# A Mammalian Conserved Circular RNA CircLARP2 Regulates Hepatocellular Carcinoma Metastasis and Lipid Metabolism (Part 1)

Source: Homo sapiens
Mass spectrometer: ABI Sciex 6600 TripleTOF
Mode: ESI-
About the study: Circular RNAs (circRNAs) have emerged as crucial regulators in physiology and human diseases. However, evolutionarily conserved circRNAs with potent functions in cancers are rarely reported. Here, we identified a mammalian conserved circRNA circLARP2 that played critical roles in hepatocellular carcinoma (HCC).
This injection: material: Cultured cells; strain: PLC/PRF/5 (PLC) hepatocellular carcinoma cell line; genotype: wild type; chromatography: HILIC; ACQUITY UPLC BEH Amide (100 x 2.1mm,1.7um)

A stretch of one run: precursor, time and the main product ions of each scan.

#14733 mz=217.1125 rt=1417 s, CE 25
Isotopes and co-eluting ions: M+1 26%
strong (>30%): 148.9591 175.0651
medium (5-30%): 87.0078 96.9596 120.9534 120.9619 127.8698 133.0178 146.9613 148.9475 159.8595 170.8831 215.1429 217.1129
weak (<5%): 96.9687 107.0989 187.7800

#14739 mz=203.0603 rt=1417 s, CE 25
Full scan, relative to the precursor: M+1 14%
strong (>30%): 161.0129
medium (5-30%): 114.9381 118.9655 156.9990 203.0605
weak (<5%): 158.9976

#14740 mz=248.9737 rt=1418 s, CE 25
strong (>30%): 112.9849 180.9127 248.9739
medium (5-30%): 180.9235
weak (<5%): 180.9727 198.9212

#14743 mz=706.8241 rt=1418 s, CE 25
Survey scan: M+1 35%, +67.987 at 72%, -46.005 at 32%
strong (>30%): 304.9149 434.8739
medium (5-30%): 83.9728 112.9849 174.9559 196.0537 235.0527 419.4247 541.7812 617.9277

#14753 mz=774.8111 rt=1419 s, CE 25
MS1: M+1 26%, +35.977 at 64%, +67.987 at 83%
strong (>30%): 112.9850 304.9146 434.8751
medium (5-30%): 143.9430 174.9556 300.1319 476.9411

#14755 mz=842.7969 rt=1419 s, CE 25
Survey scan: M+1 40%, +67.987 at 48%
strong (>30%): 112.9849 215.0991 304.9158 434.8746
medium (5-30%): 104.8778 400.2244 638.7844 808.7804

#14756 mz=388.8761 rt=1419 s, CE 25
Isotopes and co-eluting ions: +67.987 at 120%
strong (>30%): 174.9560
medium (5-30%): 214.8855 252.9111 257.1303 276.8976

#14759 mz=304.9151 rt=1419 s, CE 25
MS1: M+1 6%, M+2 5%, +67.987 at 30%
strong (>30%): 174.9558
medium (5-30%): 146.9607
weak (<5%): 304.9150

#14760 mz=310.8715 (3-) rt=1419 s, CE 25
strong (>30%): 174.9558
medium (5-30%): 242.9440 282.8788
weak (<5%): 146.9607 310.8733

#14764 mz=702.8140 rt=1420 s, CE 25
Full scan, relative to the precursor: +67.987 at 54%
strong (>30%): 102.9563 112.9848 174.9550 278.9159 294.8875 304.9143
medium (5-30%): 295.3195 362.8777

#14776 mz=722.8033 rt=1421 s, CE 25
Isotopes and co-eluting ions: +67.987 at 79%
strong (>30%): 112.9851 304.9153 382.8763 434.8757 450.8648
medium (5-30%): 86.9148 102.9564 102.9799 129.1462 174.9559 227.8421 271.7535 582.9954

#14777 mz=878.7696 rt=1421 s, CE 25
strong (>30%): 96.0477 112.9850 216.2400 240.8381 303.9364 402.0028 538.8311

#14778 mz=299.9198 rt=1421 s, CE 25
strong (>30%): 187.9423 214.5686
medium (5-30%): 80.8904

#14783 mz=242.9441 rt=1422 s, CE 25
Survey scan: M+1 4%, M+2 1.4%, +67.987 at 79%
strong (>30%): 174.9559
medium (5-30%): 146.9607

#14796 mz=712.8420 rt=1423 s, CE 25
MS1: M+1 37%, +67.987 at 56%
strong (>30%): 304.9149
medium (5-30%): 102.9562 112.9851 174.9558 288.9359 372.9040 440.8310 440.8935 508.8175
weak (<5%): 95.9931 105.9400 335.7971

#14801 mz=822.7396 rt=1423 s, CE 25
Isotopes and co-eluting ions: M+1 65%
strong (>30%): 112.9848 278.9173 340.7194 414.8899 586.7828

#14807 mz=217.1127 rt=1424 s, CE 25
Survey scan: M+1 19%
strong (>30%): 175.0650
medium (5-30%): 87.0081 96.9592 120.9536 127.8695 133.0177 146.9605 148.9476 148.9567 154.8978 159.8598 170.8830 173.0488 200.8813 217.1121
weak (<5%): 171.1923

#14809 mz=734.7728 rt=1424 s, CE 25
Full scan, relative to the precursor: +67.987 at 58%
strong (>30%): 112.9849 167.9121 174.9557 242.9434 295.9295 344.3180 462.8215

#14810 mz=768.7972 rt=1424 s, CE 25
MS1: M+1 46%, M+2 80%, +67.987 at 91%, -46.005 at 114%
strong (>30%): 112.9848 213.9693 213.9936 304.9161 434.8712 564.8373
medium (5-30%): 87.0351 90.9643 114.0108 127.9855 212.9153 231.1229 324.2415

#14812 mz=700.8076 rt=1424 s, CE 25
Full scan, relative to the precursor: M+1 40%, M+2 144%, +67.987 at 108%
strong (>30%): 112.9852 174.9559 304.9163 434.8766 564.8351
medium (5-30%): 81.9093 133.0535 161.0425 214.0802 232.2167 253.3169 302.1672 507.0346 642.7638

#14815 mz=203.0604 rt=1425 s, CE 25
strong (>30%): 161.0129
medium (5-30%): 114.9380 118.9656 158.9975 203.0606
weak (<5%): 156.9989

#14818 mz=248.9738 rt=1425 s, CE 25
strong (>30%): 112.9849 180.9125 248.9739
medium (5-30%): 180.9235

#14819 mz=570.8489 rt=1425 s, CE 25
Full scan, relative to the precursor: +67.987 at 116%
strong (>30%): 174.9559 304.9149 434.8746
medium (5-30%): 112.9850 215.0397
weak (<5%): 111.0212 215.0193 366.8996 419.4635 488.6606 509.3349

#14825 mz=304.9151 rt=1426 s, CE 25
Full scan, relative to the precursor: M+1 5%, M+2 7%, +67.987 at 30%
strong (>30%): 174.9559
medium (5-30%): 146.9607
weak (<5%): 304.9148

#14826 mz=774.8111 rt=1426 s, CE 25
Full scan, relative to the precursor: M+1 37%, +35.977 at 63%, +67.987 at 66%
strong (>30%): 112.9851 304.9146 434.8718
medium (5-30%): 174.9567 260.2469 389.7464 544.6169

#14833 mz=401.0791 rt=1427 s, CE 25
strong (>30%): 112.9846 264.8758 331.1098 357.0909
medium (5-30%): 108.0673 174.9555 209.9119 248.9069 264.9377 265.1494 313.1003

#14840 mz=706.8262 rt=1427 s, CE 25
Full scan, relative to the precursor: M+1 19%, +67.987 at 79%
strong (>30%): 304.9151 434.8741
medium (5-30%): 102.9563 112.9854 174.9568 216.0606 502.8743

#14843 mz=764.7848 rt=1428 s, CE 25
strong (>30%): 102.9559 112.9851 424.8520
medium (5-30%): 190.0602 259.2949

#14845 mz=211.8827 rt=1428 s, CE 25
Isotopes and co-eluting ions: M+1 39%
strong (>30%): 126.9044
medium (5-30%): 211.8827
weak (<5%): 176.2020 186.1775

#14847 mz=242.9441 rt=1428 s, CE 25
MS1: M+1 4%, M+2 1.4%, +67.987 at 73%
strong (>30%): 174.9559
medium (5-30%): 146.9607

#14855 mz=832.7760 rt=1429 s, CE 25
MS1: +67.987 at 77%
strong (>30%): 84.0190 112.9848 214.0253 214.0472 304.9126 424.8437 822.0280

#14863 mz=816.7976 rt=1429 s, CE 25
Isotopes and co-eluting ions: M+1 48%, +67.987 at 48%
strong (>30%): 112.9850 214.0531 248.8028 257.2752 408.8752 476.8657 620.4940

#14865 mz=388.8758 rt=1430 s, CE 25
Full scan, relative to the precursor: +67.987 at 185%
strong (>30%): 174.9560
medium (5-30%): 213.7509 213.7741 252.9129 276.8976

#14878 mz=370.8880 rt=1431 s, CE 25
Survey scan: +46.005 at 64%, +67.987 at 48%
strong (>30%): 166.9244 174.9557
medium (5-30%): 108.8726 234.9130

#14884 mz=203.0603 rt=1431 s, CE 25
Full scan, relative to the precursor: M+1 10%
strong (>30%): 161.0129
medium (5-30%): 114.9379 118.9654 156.9993 158.9976 203.0602

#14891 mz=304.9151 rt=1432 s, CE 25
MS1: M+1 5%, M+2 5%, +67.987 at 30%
strong (>30%): 174.9559
medium (5-30%): 146.9607
weak (<5%): 304.9153

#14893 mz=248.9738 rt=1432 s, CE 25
strong (>30%): 112.9849 180.9125 248.9740
medium (5-30%): 180.9241
weak (<5%): 180.9715 198.9215

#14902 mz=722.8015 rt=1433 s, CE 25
strong (>30%): 112.9850 174.9562 304.9144 450.8645
medium (5-30%): 244.2225 301.9507 382.8764 434.8759 518.8493

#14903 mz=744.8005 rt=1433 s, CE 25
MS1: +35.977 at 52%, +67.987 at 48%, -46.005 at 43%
strong (>30%): 100.9655 112.9852 149.9379 231.8056 278.9133 398.2100 403.0133 404.8666 419.8517 456.8743 472.8537 535.1948

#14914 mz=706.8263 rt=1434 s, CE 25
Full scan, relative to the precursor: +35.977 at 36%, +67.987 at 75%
strong (>30%): 304.9149 434.8745
medium (5-30%): 76.0784 81.0482 85.9694 112.9845 142.1603 153.1168 174.9558 182.1351 217.9567 217.9792 375.1823

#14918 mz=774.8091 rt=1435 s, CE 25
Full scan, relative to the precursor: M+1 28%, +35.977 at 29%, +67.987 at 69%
strong (>30%): 304.9139 434.8729
medium (5-30%): 112.9844 174.9566 301.9465 312.8671

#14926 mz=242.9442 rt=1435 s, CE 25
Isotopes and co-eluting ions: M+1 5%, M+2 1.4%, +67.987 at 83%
strong (>30%): 174.9559
medium (5-30%): 146.9607

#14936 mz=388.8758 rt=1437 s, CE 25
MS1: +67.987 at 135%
strong (>30%): 174.9558
medium (5-30%): 184.9502 215.2059 252.9104 304.9142

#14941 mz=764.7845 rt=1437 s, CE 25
strong (>30%): 102.9573 109.8596 112.9851 147.8454 174.9559 214.0172 214.0379 278.9164 301.9040 424.8451 671.9644

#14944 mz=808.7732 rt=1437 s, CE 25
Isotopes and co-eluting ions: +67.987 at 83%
strong (>30%): 76.0337 87.0122 112.9850 182.1138 379.3749

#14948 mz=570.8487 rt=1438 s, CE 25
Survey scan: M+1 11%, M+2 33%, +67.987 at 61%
strong (>30%): 174.9561 304.9149 434.8735
medium (5-30%): 215.1481
weak (<5%): 99.1385 112.9857 229.2601

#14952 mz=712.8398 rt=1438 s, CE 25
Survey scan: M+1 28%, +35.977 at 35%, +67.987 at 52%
strong (>30%): 304.9149
medium (5-30%): 78.0818 112.9851 150.9041 174.9564 372.9027 440.8311 440.8940 466.1093 508.8174

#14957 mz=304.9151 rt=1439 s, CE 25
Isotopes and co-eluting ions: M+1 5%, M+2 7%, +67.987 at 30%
strong (>30%): 174.9558
medium (5-30%): 146.9607
weak (<5%): 304.9148

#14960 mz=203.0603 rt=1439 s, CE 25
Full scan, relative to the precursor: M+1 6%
strong (>30%): 161.0129
medium (5-30%): 114.9380 118.9658 203.0602
weak (<5%): 156.9987 158.9974

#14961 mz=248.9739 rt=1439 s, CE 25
strong (>30%): 112.9849 180.9124 248.9740
medium (5-30%): 180.9239

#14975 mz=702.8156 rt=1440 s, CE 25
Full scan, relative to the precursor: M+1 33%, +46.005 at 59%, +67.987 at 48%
strong (>30%): 112.9849 174.9570 294.8871 304.9154 414.8899
medium (5-30%): 353.3313 577.2908
